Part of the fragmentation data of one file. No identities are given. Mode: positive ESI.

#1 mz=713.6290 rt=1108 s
strong (>30%): 527.190 671.453 695.339 696.381 697.413
medium (5-30%): 371.078 429.317 485.526 528.308 544.236 558.427 566.284 567.369 568.365 580.458 581.511 583.335 584.406 585.410 586.339 594.260 596.292 598.348 599.261 600.382 601.364 651.175 653.690 669.360 670.428 677.466 678.504 698.462 704.138 705.167 706.192

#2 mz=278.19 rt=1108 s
strong (>30%): 233.194 259.132 260.131 261.109 270.133
medium (5-30%): 147.173 182.207 187.076 188.082 189.188 191.224 193.207 198.212 204.257 217.145 219.964 221.954 231.145 232.175 234.236 239.728 241.289 244.032 249.221 250.051 251.220 256.156 262.148 264.214 270.761
weak (<5%): 150.135 162.100 192.100 218.201 220.878 236.241

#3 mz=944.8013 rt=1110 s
strong (>30%): 927.485 928.598 929.587
medium (5-30%): 604.466 623.082 671.712 694.318 698.366 703.413 715.996 718.184 736.553 783.522 798.948 799.807 802.210 809.388 816.590 825.397 830.710 854.488 872.049 880.324 884.577 885.358 887.598 901.433 902.473 903.445 906.821 910.297 911.360 915.233 918.957 923.686 930.553

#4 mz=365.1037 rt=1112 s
strong (>30%): 203.176 305.072 347.149
medium (5-30%): 185.189 204.224 274.150 275.197 306.217 348.136
weak (<5%): 166.212 245.092 246.183 257.161 266.270 276.272 317.321 335.231 343.815 348.846

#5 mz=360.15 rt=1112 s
strong (>30%): 341.164 342.216 343.291 350.287 351.083
medium (5-30%): 183.136 204.184 213.180 227.213 228.231 242.262 244.072 245.123 246.138 260.310 263.314 269.337 270.240 271.228 298.195 299.208 300.126 301.767 302.697 312.079 313.347 315.237 316.176 317.342 322.959 324.278 325.326 330.273 331.294 332.874 344.227

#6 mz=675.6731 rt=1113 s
strong (>30%): 656.311 657.320 658.335
medium (5-30%): 407.190 423.213 467.143 483.068 509.249 512.403 526.651 527.346 528.230 529.174 543.429 544.380 545.433 546.420 547.246 553.957 555.349 559.323 560.314 561.445 562.363 610.152 612.297 614.087 615.306 630.425 631.388 638.376 639.387 640.525 644.475 665.609 666.627

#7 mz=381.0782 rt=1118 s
strong (>30%): 202.217 363.323 371.141 372.089 373.088
medium (5-30%): 129.018 215.242 216.267 234.097 235.162 249.190 250.230 256.283 259.985 268.307 290.256 291.177 292.127 296.289 297.172 315.134 316.766 320.260 321.809 325.038 327.380 329.226 335.314 337.316 341.231 344.307 345.288 354.406 359.370 361.721 364.399

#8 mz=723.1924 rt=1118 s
strong (>30%): 594.375 704.360 705.381 706.412
medium (5-30%): 327.154 380.451 381.272 561.307 575.251 576.413 577.404 590.382 591.340 592.201 593.274 595.448 602.237 605.204 607.524 608.517 609.459 624.529 650.108 658.270 661.472 662.383 678.288 679.335 680.453 686.303 687.309 688.314 692.313 693.272 713.234 714.159

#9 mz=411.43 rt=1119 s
strong (>30%): 212.159 241.208 291.061 321.158 351.139 392.301 393.305 394.307
medium (5-30%): 194.158 195.172 229.058 245.171 246.099 263.177 264.248 279.201 280.249 282.253 283.330 294.299 298.314 305.187 320.049 322.284 345.082 345.915 350.333 352.202 353.187 365.020 366.425 368.312 374.180 375.078 395.168 403.366

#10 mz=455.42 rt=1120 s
strong (>30%): 337.186 436.274 437.222 438.227 445.195 446.067 446.929
medium (5-30%): 226.188 229.165 244.172 293.235 308.214 323.152 324.130 325.164 326.278 334.178 335.213 338.279 339.201 340.206 341.180 342.267 343.389 364.347 365.394 391.304 394.196 396.394 409.142 410.200 411.229 412.225 424.254 432.466 439.222

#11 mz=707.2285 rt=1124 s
strong (>30%): 361.973 533.329 543.226 685.509 686.433 687.444 688.402 695.089
medium (5-30%): 363.183 453.531 524.354 534.372 539.172 540.295 556.304 557.307 558.355 571.459 573.356 574.220 586.431 587.469 588.500 589.485 590.669 591.549 644.388 645.269 646.302 659.454 660.425 661.425 662.432 669.422 689.324 696.084

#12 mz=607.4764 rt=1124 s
strong (>30%): 435.287 477.376 493.434 562.333 588.283 589.286 590.322 597.633
medium (5-30%): 265.064 283.258 418.380 420.969 427.294 437.406 444.514 475.354 478.434 486.460 491.323 492.455 507.444 514.426 516.089 517.074 535.196 542.216 546.379 547.242 548.227 549.463 563.477 570.378 571.485 572.439 576.321 591.313

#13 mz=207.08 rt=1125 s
strong (>30%): 189.173
medium (5-30%): 147.037 175.092 188.126 190.195 197.251 198.088 198.854
weak (<5%): 86.120 116.140 118.045 120.112 129.150 133.044 136.171 137.128 143.991 148.133 149.101 158.114 160.133 166.126 166.820 169.205 170.064 170.924 196.110

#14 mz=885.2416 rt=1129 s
strong (>30%): 543.291 865.464 866.447 867.428 868.460
medium (5-30%): 541.462 542.367 622.635 639.317 641.389 669.438 671.481 737.295 738.398 739.307 753.554 754.473 755.354 757.382 763.726 765.069 768.560 770.474 772.416 803.521 821.679 839.130 840.800 841.564 842.598 849.458 850.376 854.216 855.195 869.529 875.443

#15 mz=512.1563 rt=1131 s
strong (>30%): 365.184 392.166 452.137 493.254 494.221 495.182 502.181 503.090
medium (5-30%): 305.138 332.183 349.255 350.293 366.218 374.007 379.196 380.280 381.214 383.257 384.316 391.214 396.280 397.375 398.393 399.199 400.414 421.234 451.154 453.321 467.140 468.171 469.255 480.754 489.545 496.467 504.000 510.605

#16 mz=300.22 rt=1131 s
strong (>30%): 209.114 211.118 271.030 281.141 282.121 283.162
medium (5-30%): 169.164 171.210 175.166 179.196 185.132 187.203 203.250 210.207 212.202 225.164 226.230 227.169 228.168 229.262 234.854 237.184 239.173 249.955 251.089 253.105 254.236 255.282 263.208 267.266 272.200 273.197 276.900 284.131 284.813 294.254

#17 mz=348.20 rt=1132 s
strong (>30%): 185.150 329.196 330.242 338.686
medium (5-30%): 129.140 147.167 158.173 186.200 187.189 203.223 217.091 219.196 227.037 228.224 229.243 230.228 231.247 232.155 233.965 252.164 257.149 258.182 259.192 260.218 267.128 288.269 291.977 304.370 311.270 312.243 317.887 319.235 331.273 333.286 341.285 341.961

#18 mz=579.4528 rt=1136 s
strong (>30%): 450.290 534.477 560.328 561.342 562.277 569.548
medium (5-30%): 397.343 416.264 431.346 432.297 445.120 449.235 458.310 459.340 463.432 464.367 466.401 471.539 478.322 479.383 489.160 504.311 505.652 514.266 518.235 521.063 523.172 535.446 536.452 542.220 543.376 544.258 548.217 549.205 556.673 570.674

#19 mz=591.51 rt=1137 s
strong (>30%): 572.388 573.386 574.256 581.774
medium (5-30%): 349.304 409.276 428.268 429.244 437.424 443.355 444.338 445.235 459.269 460.323 461.388 462.346 463.348 470.370 471.263 473.481 475.437 476.392 477.437 478.359 479.336 491.319 500.341 518.095 526.107 530.340 546.327 547.191 548.336 554.369 555.279 582.624

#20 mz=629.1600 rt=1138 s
strong (>30%): 513.317 610.401 611.439 612.446 619.033 620.214 621.828
medium (5-30%): 284.967 287.099 425.322 449.155 466.426 467.408 481.124 482.294 483.321 497.410 498.582 500.384 509.268 511.189 512.291 514.405 515.367 516.398 529.348 541.280 568.791 569.484 570.425 579.095 584.435 585.381 592.362 593.493 616.076

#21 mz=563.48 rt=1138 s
strong (>30%): 544.287 545.413 546.304 553.685 554.680
medium (5-30%): 220.187 221.123 399.487 415.340 416.336 433.418 434.323 443.465 445.369 446.409 447.311 448.342 449.219 450.295 463.269 473.244 491.142 497.469 499.484 511.829 518.258 519.482 520.283 527.357 528.435 529.454 532.184 533.390 541.797 547.360 555.382

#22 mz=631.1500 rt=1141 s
strong (>30%): 612.277 613.319 621.589
medium (5-30%): 288.103 431.407 468.341 483.253 484.349 497.269 498.305 499.341 501.341 502.294 510.421 513.375 515.382 516.415 517.261 525.263 531.456 533.267 537.535 540.315 568.435 569.447 570.354 572.306 586.425 587.307 588.278 594.330 595.349 600.393 614.338 620.776 622.664

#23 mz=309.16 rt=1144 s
strong (>30%): 273.219 291.231
medium (5-30%): 225.182 264.264 272.208 290.236
weak (<5%): 140.163 175.164 185.217 188.118 198.997 201.184 203.200 213.228 216.259 218.257 219.135 220.115 221.277 229.911 234.236 235.109 239.293 244.218 247.270 255.278 263.326 265.330 274.270 278.788 286.159 292.294

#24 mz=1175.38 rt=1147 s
strong (>30%): 833.329 851.362 995.383 1013.368 1115.352
medium (5-30%): 509.305 527.248 671.347 672.457 689.360 791.278 834.355 852.399 953.435 996.368 1014.339 1055.373 1116.369 1157.505
weak (<5%): 365.192 467.217 629.255 690.324 731.397 792.396 893.503 1011.287 1056.549 1085.380 1110.365 1119.727 1130.473 1155.632 1156.746 1158.390 1173.875

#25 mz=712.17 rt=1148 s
strong (>30%): 583.433 692.544 693.453 694.427
medium (5-30%): 369.194 482.371 527.302 543.370 549.440 550.329 563.431 564.411 565.443 579.398 580.422 581.368 582.431 591.299 592.318 593.457 595.457 596.450 597.438 598.437 611.499 621.408 648.431 666.368 667.350 668.360 674.694 675.495 695.498 701.376 702.232 703.100

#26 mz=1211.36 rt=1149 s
strong (>30%): 1078.142 1096.355 1137.423 1163.536 1180.929 1189.958 1191.604 1192.624 1194.146
medium (5-30%): 705.493 706.782 726.790 763.041 836.234 853.352 899.799 931.612 960.043 976.420 1003.957 1021.735 1024.515 1044.589 1049.322 1050.737 1055.521 1061.036 1072.467 1095.567 1097.919 1100.505 1133.088 1164.789 1167.828 1180.304 1193.381

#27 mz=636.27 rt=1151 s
strong (>30%): 591.420 617.287 618.325 619.278 626.013
medium (5-30%): 407.430 470.431 473.355 474.493 475.299 488.379 489.518 504.256 505.244 506.261 507.310 508.373 520.374 521.434 522.339 523.426 545.406 546.303 547.586 563.484 564.342 573.333 576.311 590.709 599.377 600.375 605.450 620.269 623.296 626.926 634.717

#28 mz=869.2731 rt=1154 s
strong (>30%): 527.325 706.338 808.275 809.266 849.636 850.403 851.457
medium (5-30%): 525.450 526.541 544.344 654.330 688.429 705.158 707.544 714.657 721.448 739.249 740.302 748.355 751.258 752.528 753.561 754.643 755.653 756.546 779.493 797.219 806.526 807.281 823.524 824.515 825.585 832.383 834.338 852.559 859.120

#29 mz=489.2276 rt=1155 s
strong (>30%): 470.269 471.273 479.123 479.989
medium (5-30%): 228.276 242.203 244.188 260.259 262.270 317.284 320.169 326.265 327.179 341.255 342.221 356.268 357.273 359.396 360.336 368.270 371.044 373.365 374.261 375.341 376.307 398.138 399.234 427.254 428.236 444.501 445.344 452.324 453.350 454.305 458.426 472.223

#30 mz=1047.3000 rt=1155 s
strong (>30%): 1002.350 1028.544 1029.545
medium (5-30%): 543.098 552.496 607.166 663.505 790.789 800.511 804.179 826.386 830.968 873.747 901.021 910.380 918.921 929.510 932.386 933.599 947.437 957.849 959.633 969.896 973.045 974.377 978.692 980.113 984.323 986.198 1000.963 1003.544 1010.359 1017.613 1024.619 1030.505 1031.559

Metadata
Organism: Bacillus
MS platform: LTQ FT
Study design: Bacterial colonies of many Bacillus and Pseudomonas strains were analysed by nanoDESI MS/MS to build a molecular network of their metabolites. The design compares strains across two genera without treatments.
This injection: material: bacterial colony; method: nanoDESI LTQ FT
Dataset: MS/MS networking guided analysis of molecule and gene cluster families - Figure 1
Repository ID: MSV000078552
